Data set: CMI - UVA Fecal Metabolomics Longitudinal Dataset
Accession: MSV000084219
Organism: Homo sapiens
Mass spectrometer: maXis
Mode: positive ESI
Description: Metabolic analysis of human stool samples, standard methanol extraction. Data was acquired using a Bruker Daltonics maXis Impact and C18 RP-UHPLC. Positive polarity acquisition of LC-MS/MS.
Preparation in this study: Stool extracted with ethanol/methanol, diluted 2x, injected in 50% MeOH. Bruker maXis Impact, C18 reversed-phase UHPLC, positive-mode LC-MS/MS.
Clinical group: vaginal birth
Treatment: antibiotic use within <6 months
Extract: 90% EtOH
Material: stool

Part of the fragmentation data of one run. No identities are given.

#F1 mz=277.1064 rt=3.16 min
m/z	abundance
85.0904	44
95.0857	50
97.0690	55
105.0325	45
107.0822	97
121.0114	45
127.0060	51
128.0137	45
132.0854	57
136.0798	52
136.1169	45
146.0924	55
151.0352	58
151.1038	50
153.0501	41
158.0831	50
163.1146	47
167.1454	45
168.0881	48
177.0946	52
202.0350	43
204.0473	49
213.0953	45
230.0830	45
234.1093	44
259.1476	51
260.1214	45
277.1049	999

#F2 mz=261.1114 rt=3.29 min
m/z	abundance
81.0715	134
82.0291	158
86.0584	103
90.0428	141
112.0799	190
121.1016	96
127.0779	114
129.0717	121
137.1005	162
145.1078	179
146.0488	79
149.0108	107
160.0753	103
160.1029	114
173.0557	72
181.0035	134
182.0784	152
183.0145	86
186.0849	93
196.9378	138
207.1087	172
214.1470	86
217.0059	117
228.1252	127
241.0435	79
243.9821	117
246.0697	121
261.1104	999

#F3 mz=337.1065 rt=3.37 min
m/z	abundance
85.0281	67
96.0476	21
109.1033	29
130.0644	121
137.0978	19
149.0564	33
151.0752	19
156.1037	25
166.0828	26
167.0671	42
172.0627	23
176.0703	99
183.0883	21
187.1271	19
196.1405	21
213.1192	20
222.0797	45
229.1176	18
233.2038	19
244.0103	20
247.0907	37
254.1140	19
290.1808	35
321.2519	29
335.1246	28
335.1833	437
335.2204	40
337.1054	999

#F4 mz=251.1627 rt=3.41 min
m/z	abundance
83.0496	91
83.0841	88
105.0331	91
120.0852	180
123.0420	216
124.9685	94
130.9257	133
133.0904	94
134.0983	114
135.0794	104
141.0426	109
143.0850	88
153.0898	125
163.0742	88
167.0286	88
174.1356	99
179.1342	161
200.0980	99
204.1441	88
217.0180	99
217.1600	94
221.1137	164
222.0985	96
224.1031	96
232.0136	109
238.1009	120
248.9352	96
251.1656	999

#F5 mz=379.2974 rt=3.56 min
m/z	abundance
105.0338	44
160.9916	138
163.0750	39
179.0028	157
197.0135	174
197.0833	87
206.0902	67
215.0231	97
258.1030	999
259.1029	54
260.0984	36
295.0858	52
344.2646	72
361.2879	258
379.2980	77

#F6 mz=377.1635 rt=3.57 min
m/z	abundance
105.0336	96
160.9922	125
179.0018	125
197.0127	161
197.0838	93
198.0167	31
206.0889	126
215.0240	100
258.1033	999
259.1098	38
277.0732	31
295.0894	39
313.0999	42
361.2858	44

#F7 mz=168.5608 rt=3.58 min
m/z	abundance
95.0512	40
96.9960	56
97.9699	47
105.0328	999
110.9722	35
111.9766	42
112.9907	175
115.0069	62
118.9744	39
123.1189	33
133.0182	72
135.0586	105
137.0547	51
146.9734	32
147.0305	32
148.0020	47
149.0113	65
149.0586	40
151.0207	42
155.0379	49
157.0200	58
160.9474	44
165.0462	96
166.0592	119

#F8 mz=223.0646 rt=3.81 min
m/z	abundance
80.9465	205
83.0514	271
105.0321	710
135.0816	383
144.0701	458
149.1018	355
153.9633	243
156.9367	233
158.0086	224
159.9641	411
160.9799	430
161.1374	271
163.0375	271
164.9601	318
175.0977	373
191.0021	290
192.0040	308
193.0021	448
194.9955	373
195.1497	224
199.0448	327
207.0346	999
207.1646	233
208.0340	252
209.0127	924
214.1009	336
215.0231	383
223.0685	514

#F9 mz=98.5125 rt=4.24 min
m/z	abundance
82.9951	186
85.0212	250
87.0048	441
89.9443	122
96.0102	999

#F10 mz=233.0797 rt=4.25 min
m/z	abundance
81.0729	76
84.9605	113
105.0338	90
119.0521	45
122.0984	49
131.9729	51
136.0751	40
148.0878	27
149.0913	54
150.9730	39
159.0460	19
162.0078	46
162.0343	69
171.0473	64
172.9505	19
180.8127	27
182.0845	64
187.1353	49
199.1515	57
202.1256	58
208.9550	24
209.0718	40
211.0272	52
215.9493	37
225.9446	52
226.1176	40
226.7400	27
233.0811	999

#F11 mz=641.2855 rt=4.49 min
m/z	abundance
81.0693	76
83.0845	52
121.0715	65
125.0949	85
153.0173	64
171.1035	60
189.0423	47
191.0354	52
209.0504	204
223.1056	55
227.0596	359
227.1281	584
228.1365	68
245.0704	259
251.1270	62
263.0833	168
267.0933	44
281.0857	52
286.1101	59
299.1446	42
301.0974	91
337.0993	55
453.1748	172
453.2477	45
454.1786	50
471.2029	55
639.3232	66
641.2850	999

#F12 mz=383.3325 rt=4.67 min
m/z	abundance
79.0546	193
81.0703	277
93.0678	178
95.0850	411
105.0709	165
107.0859	537
109.1019	610
119.0873	207
121.1007	263
127.1123	415
129.0700	195
135.1174	324
145.1027	343
147.1178	273
149.1325	370
159.1179	377
161.1323	377
171.1183	157
173.1333	205
187.1501	220
189.1674	201
193.1277	282
201.1673	258
215.1806	457
217.1961	178
297.2567	188
365.3250	444
383.3350	999

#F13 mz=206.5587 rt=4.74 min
m/z	abundance
77.0375	238
78.0434	92
93.0007	80
105.0343	999
105.9430	75
106.0384	123
128.9568	31
147.9911	43
150.1270	50
160.9921	229
162.9973	64
165.9931	61
176.0605	54
179.0033	395
195.0447	64
197.0148	513
197.0803	31
204.0564	123

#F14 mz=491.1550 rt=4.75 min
m/z	abundance
105.0342	190
149.0608	141
160.9921	55
179.0026	55
197.0130	52
334.0981	999
335.1008	98

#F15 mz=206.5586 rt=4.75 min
m/z	abundance
77.0378	211
105.0341	999
106.0388	180
108.9591	64
118.9809	42
133.1028	58
160.9949	126
161.1038	42
162.9843	61
170.9938	61
179.0023	261
184.0047	52
195.0154	44
195.0543	110
197.0109	359
202.0132	56
204.0360	52

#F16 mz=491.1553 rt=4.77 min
m/z	abundance
85.0268	45
105.0339	284
149.0595	162
150.0636	31
160.9869	32
197.0125	120
215.0241	87
334.0988	999
335.0989	73
470.3578	36
475.1143	37

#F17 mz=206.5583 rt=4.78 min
m/z	abundance
81.0314	178
94.0619	31
99.0827	69
103.0547	64
104.9949	71
105.0345	999
105.0954	40
105.1305	53
106.0337	40
107.0829	75
119.0887	138
124.9927	71
135.0838	71
152.0698	82
152.0914	64
160.9913	255
161.9950	80
165.9980	60
179.0024	206
185.0091	98
197.0127	322
202.0090	89
204.0571	71
204.0974	124

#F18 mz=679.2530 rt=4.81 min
m/z	abundance
93.0536	44
109.1028	44
125.0593	54
179.0030	49
185.0823	40
206.0266	48
214.1176	38
215.0293	41
227.1286	51
262.1749	43
337.0481	42
337.1072	701
338.1049	153
362.2717	38
363.2680	52
364.2687	54
365.1376	999
366.1394	366
411.2440	47
428.2013	39
433.2569	38
468.2093	42
469.0487	46
619.2070	89
620.2259	42
659.3810	39
677.3565	78
677.4016	74

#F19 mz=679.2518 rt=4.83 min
m/z	abundance
81.0334	36
105.0725	58
144.1118	40
153.1145	38
163.0709	45
211.1629	49
227.0613	47
245.0736	37
245.2243	62
258.9898	36
263.2366	207
267.0566	54
277.1249	46
293.1362	36
337.1082	542
337.2780	92
338.1087	142
339.0772	37
362.2294	50
362.2669	100
365.1387	999
366.1424	154
367.1402	49
433.2958	45
522.3580	37
619.2238	58
664.4542	39
677.4017	55

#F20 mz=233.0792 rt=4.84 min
m/z	abundance
98.9765	121
101.0596	115
105.0363	76
141.9715	35
149.0619	76
173.1510	108
174.1101	92
178.9996	115
194.8985	159
197.0145	111
199.0620	108
233.0810	999

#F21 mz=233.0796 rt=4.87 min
m/z	abundance
93.0738	72
109.1011	128
158.0509	134
173.0921	124
178.9974	82
183.0192	134
190.0816	134
216.0353	98
233.0833	999

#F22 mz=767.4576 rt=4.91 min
m/z	abundance
105.0342	82
105.0721	93
161.1229	75
172.1076	67
205.0857	67
211.0951	142
215.0259	84
227.1270	166
234.0895	67
267.0583	75
279.1659	74
288.2001	70
306.0774	70
333.2066	91
353.2293	82
353.6689	140
369.1926	72
414.7130	77
457.2890	102
477.3503	88
528.7241	88
579.3452	89
654.5906	75
662.2008	70
751.4508	72
764.4142	70
765.4421	138
767.4597	999

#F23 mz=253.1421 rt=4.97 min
m/z	abundance
83.0496	65
98.9741	110
99.0802	48
110.9725	62
127.1146	70
135.0802	70
137.0972	83
137.1316	65
139.0764	69
151.0782	51
161.1318	51
165.0826	72
171.1230	54
174.9152	51
174.9886	49
179.0031	46
188.1214	83
193.0045	112
193.0885	72
206.0309	67
208.0284	81
211.0995	56
212.9413	73
213.0366	61
213.2154	51
224.0977	80
249.0789	54
253.1458	999

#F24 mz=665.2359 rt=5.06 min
m/z	abundance
89.0586	56
119.0857	38
124.0817	50
133.0872	97
227.1271	37
239.1501	41
335.2200	32
337.1065	552
338.1132	83
339.1066	56
351.1219	999
352.1261	235
663.4402	36

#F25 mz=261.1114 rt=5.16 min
m/z	abundance
83.0845	109
156.1052	92
163.0213	55
167.0539	101
181.0621	63
197.0486	124
217.1599	101
225.1481	92
228.0602	86
261.1116	999

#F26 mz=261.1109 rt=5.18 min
m/z	abundance
107.0525	55
135.1137	74
153.0693	92
169.0910	106
175.1108	100
178.0770	90
195.0014	137
202.1843	63
215.1542	90
248.7342	137
261.1109	999

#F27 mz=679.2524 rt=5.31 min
m/z	abundance
337.1064	999
338.1103	215
365.1384	474
366.1393	101

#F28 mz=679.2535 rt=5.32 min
m/z	abundance
150.0657	32
217.1984	30
337.1067	999
338.1107	240
339.1220	42
365.0943	42
365.1384	661
366.1403	107

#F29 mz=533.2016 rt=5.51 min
m/z	abundance
105.0338	318
106.0378	49
160.9938	56
163.0764	242
164.0803	34
179.0026	75
197.0129	73
215.0239	43
301.1097	208
362.1292	999
363.1336	87
381.1014	32
399.1120	45
503.1382	129
504.1477	37
521.1481	62

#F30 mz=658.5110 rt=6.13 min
m/z	abundance
85.1008	256
87.0440	95
89.0594	892
99.1178	91
113.1338	141
117.0942	77
127.1492	100
131.0714	67
133.0870	999
135.1016	57
161.1190	58
175.0990	54
177.1130	584
178.1194	89
183.2111	210
221.1386	238
227.2392	69
265.1665	57
271.2641	90
309.1870	54
315.2915	111
353.2181	64
459.2829	214
460.2826	59
641.4836	632
642.4866	319
643.4880	93
658.5081	878

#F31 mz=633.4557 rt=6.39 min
m/z	abundance
131.0682	12
137.0249	11
197.0790	13
213.0526	17
215.0907	11
235.2017	13
283.1828	11
286.1250	16
301.1888	11
309.1572	13
311.1459	19
311.2560	25
321.1360	14
324.1156	13
334.1838	18
355.2784	14
385.1902	12
407.0276	12
449.2837	11
469.2818	15
499.3451	11
575.4092	21
584.4440	11
603.7380	12
630.2393	24
631.4301	16
631.9055	13
633.4590	999

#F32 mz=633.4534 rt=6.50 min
m/z	abundance
99.0824	28
123.1140	30
133.0639	26
152.9977	28
163.0775	30
168.9869	27
205.1231	25
213.1665	30
228.0471	36
233.0193	26
239.1295	32
255.0214	26
317.1769	49
353.0518	29
389.3242	36
391.2299	30
399.2902	38
432.7098	32
563.2490	38
580.4624	27
601.4546	37
619.4123	26
625.3799	30
630.2407	238
631.2488	86
631.4173	43
631.6234	30
633.4559	999

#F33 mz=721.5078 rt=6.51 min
m/z	abundance
86.1031	17
109.0945	17
115.0517	21
123.0424	24
125.0996	23
135.0987	23
148.0605	26
163.1423	17
211.0656	18
227.1577	18
249.1474	19
291.2023	18
306.2702	31
352.2314	19
358.7568	18
358.9099	18
377.0559	19
426.2664	20
427.2887	25
438.4111	19
445.2292	18
448.1871	26
505.2437	19
708.5137	18
711.6989	21
718.5704	20
719.4409	59
721.5072	999

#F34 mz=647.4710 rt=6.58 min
m/z	abundance
80.9479	47
108.0856	51
115.0561	61
115.0778	57
147.0859	67
158.9320	50
191.1820	54
197.0863	70
206.1291	76
235.9596	54
244.1320	57
258.8816	65
283.2710	46
290.9843	54
317.1536	45
318.0159	45
333.2103	69
337.1050	857
338.1033	159
354.2020	61
389.2331	58
408.2195	61
473.1981	86
539.4365	45
591.2635	45
644.4499	49
645.4390	105
647.4694	999

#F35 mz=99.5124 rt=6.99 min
m/z	abundance
88.0049	104
97.0100	999
98.0089	345

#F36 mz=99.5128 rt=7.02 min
m/z	abundance
79.9977	209
87.9897	58
88.0041	157
92.9503	209
97.0105	999
97.9564	235
98.0084	748

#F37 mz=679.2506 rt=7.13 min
m/z	abundance
81.0352	116
107.0858	102
124.0880	108
125.0577	96
175.9695	102
189.1277	105
222.1205	139
227.1324	122
281.1367	122
288.1925	125
293.8588	102
330.0721	125
337.1039	464
338.1112	184
365.1360	999
366.1405	300
371.1180	127
434.2174	116
501.4321	119
544.2545	108
581.2532	198
611.7113	105
618.5683	108
637.3163	209
638.3132	105
675.4554	224
676.4703	133
677.4411	153

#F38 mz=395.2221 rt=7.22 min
m/z	abundance
98.9622	115
115.9641	143
116.9712	180
118.9757	131
131.0008	129
150.9701	113
155.0353	104
158.9847	102
167.0354	158
173.9992	98
174.9861	100
179.0109	94
184.9874	209
189.0069	395
191.0231	143
195.0601	156
209.0854	119
227.2013	96
229.1928	102
243.0887	176
313.1725	143
331.1785	436
332.1792	117
349.1861	563
350.2021	108
351.1874	246
367.2012	999
369.2006	123

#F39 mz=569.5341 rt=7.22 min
m/z	abundance
87.0297	63
95.0157	67
95.0859	65
96.0561	78
99.0641	162
114.0780	71
134.1034	63
135.0468	65
140.0700	71
157.1234	88
220.8741	75
221.2317	67
253.1440	93
254.8558	78
262.1443	114
265.2523	88
275.1649	80
281.1871	93
300.2905	65
312.3174	73
317.2553	78
318.2566	73
328.1624	97
387.1135	105
465.2448	88
566.3210	131
567.3424	106
569.5367	999

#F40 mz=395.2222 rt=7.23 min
m/z	abundance
116.9795	225
118.9710	112
131.0038	209
143.0020	199
146.9979	129
154.9915	153
160.0013	112
169.0526	129
172.8414	126
173.0120	153
174.9908	420
177.0065	119
181.0529	141
182.9892	124
185.1192	119
189.0099	492
191.0210	112
197.0610	175
203.0273	196
207.0674	153
313.1635	247
331.1773	427
333.1704	245
349.1884	594
351.1822	121
351.8447	175
367.1978	999
369.1867	189

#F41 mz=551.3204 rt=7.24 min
m/z	abundance
133.9749	100
135.9718	48
175.0911	58
189.0228	41
209.0065	87
210.0623	51
223.0596	71
225.0253	42
248.9261	46
263.1667	53
267.9264	52
297.0787	74
331.2174	64
337.1102	68
371.1092	89
410.2313	48
423.9865	41
424.9644	47
430.1103	62
450.2627	41
472.2914	41
477.2489	88
478.2478	55
527.4979	46
528.4923	42
538.0199	48
549.3059	62
551.3226	999

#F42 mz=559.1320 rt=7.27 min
m/z	abundance
90.0639	77
123.0832	109
163.1077	91
207.1282	113
209.0217	100
233.0794	116
234.0839	116
272.9328	86
273.0455	88
301.0354	86
355.0675	147
357.0294	113
357.0775	116
358.9226	77
359.0635	86
363.2926	111
364.3011	79
365.1468	84
371.1042	91
373.1095	79
392.0686	77
407.2926	79
427.3728	84
443.0228	77
447.0849	95
453.8098	93
515.3500	86
559.1317	999

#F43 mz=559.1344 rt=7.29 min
m/z	abundance
80.0218	77
95.0453	81
105.0300	62
123.1180	77
124.8900	67
136.1088	63
149.0432	65
162.9128	77
166.0897	60
186.0739	72
189.1110	58
195.0409	58
211.0117	67
223.0663	166
225.0733	58
227.0362	63
300.0655	151
305.1650	63
309.2572	65
309.2867	91
310.1964	60
312.0149	70
352.1041	75
357.0817	82
358.0558	72
373.0965	65
537.2872	82
559.1316	999

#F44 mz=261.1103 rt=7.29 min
m/z	abundance
113.9630	123
115.9630	103
116.9712	103
156.0056	107
174.8660	103
183.9697	107
194.1848	80
197.9726	72
203.0952	143
204.0238	127
210.8737	84
213.0443	147
219.0085	44
236.8685	127
237.8886	123
252.9095	76
256.0066	139
261.1101	999

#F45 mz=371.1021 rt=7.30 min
m/z	abundance
77.0044	152
83.0875	167
91.0600	312
95.0180	538
101.0609	124
132.0928	139
133.0110	204
140.9840	142
147.0846	278
209.0126	161
240.9499	213
250.9685	170
258.1740	161
268.9821	192
270.9714	275
281.1385	161
285.0179	814
286.0115	362
287.0088	213
288.2810	164
299.0655	121
302.0613	152
313.2943	182
331.3036	705
355.0699	999
356.0683	207
357.0730	309
369.3542	145

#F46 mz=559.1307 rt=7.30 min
m/z	abundance
97.0977	61
115.0494	60
142.0888	76
169.0892	60
191.1080	82
192.9916	76
199.1476	69
207.0320	71
223.0618	242
225.0419	60
227.0184	80
239.1572	69
249.1298	80
269.9969	74
285.0100	65
300.0620	97
301.0719	84
357.0757	87
369.1931	82
372.1076	115
373.1148	61
445.1751	69
456.7290	63
528.1874	69
556.3939	78
557.2998	69
557.3933	113
559.1353	999

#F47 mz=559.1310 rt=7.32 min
m/z	abundance
81.0679	79
89.0592	124
93.0679	88
143.9680	101
149.0954	164
165.0885	90
178.9811	122
181.0872	144
184.0318	81
189.0084	79
193.0058	128
209.0803	92
224.0613	103
251.1274	122
272.0527	101
284.8138	117
285.0107	124
285.0311	81
357.0775	90
367.3306	85
372.1016	81
373.0797	115
374.0994	95
417.0229	83
440.7722	158
494.4917	101
557.3674	196
559.1326	999

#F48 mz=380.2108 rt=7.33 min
m/z	abundance
122.9748	175
124.9928	186
131.0012	267
132.9967	334
140.9948	399
142.9798	232
145.0023	269
152.9960	253
154.9646	479
162.9701	175
174.9902	560
181.0544	210
185.0108	549
189.0056	355
191.0084	183
198.9992	312
199.0259	259
203.0232	501
205.0159	417
209.0777	240
215.0422	267
241.0744	417
259.0879	226
335.1509	183
337.1726	519
339.1838	724
357.1970	999
359.1966	189

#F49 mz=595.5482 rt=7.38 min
m/z	abundance
77.0093	92
95.0887	98
97.0494	90
99.0674	74
107.0804	66
113.1318	70
116.0802	64
135.0748	68
139.1520	83
188.0216	66
191.1443	66
200.0119	68
216.1476	70
247.2467	70
257.0483	68
260.1683	72
267.1281	87
301.0638	87
321.2426	81
338.0932	68
369.1825	85
379.3349	104
384.7566	72
577.5372	98
593.3358	138
593.3810	85
593.4311	94
595.5499	999

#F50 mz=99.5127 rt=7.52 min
m/z	abundance
78.9987	124
79.9953	42
83.9947	155
84.9437	37
88.0048	970
89.0027	47
96.0089	100
97.0102	999
97.9530	121
98.0026	97

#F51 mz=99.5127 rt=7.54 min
m/z	abundance
78.9964	321
88.0038	954
89.0031	394
97.0101	999
98.0102	548
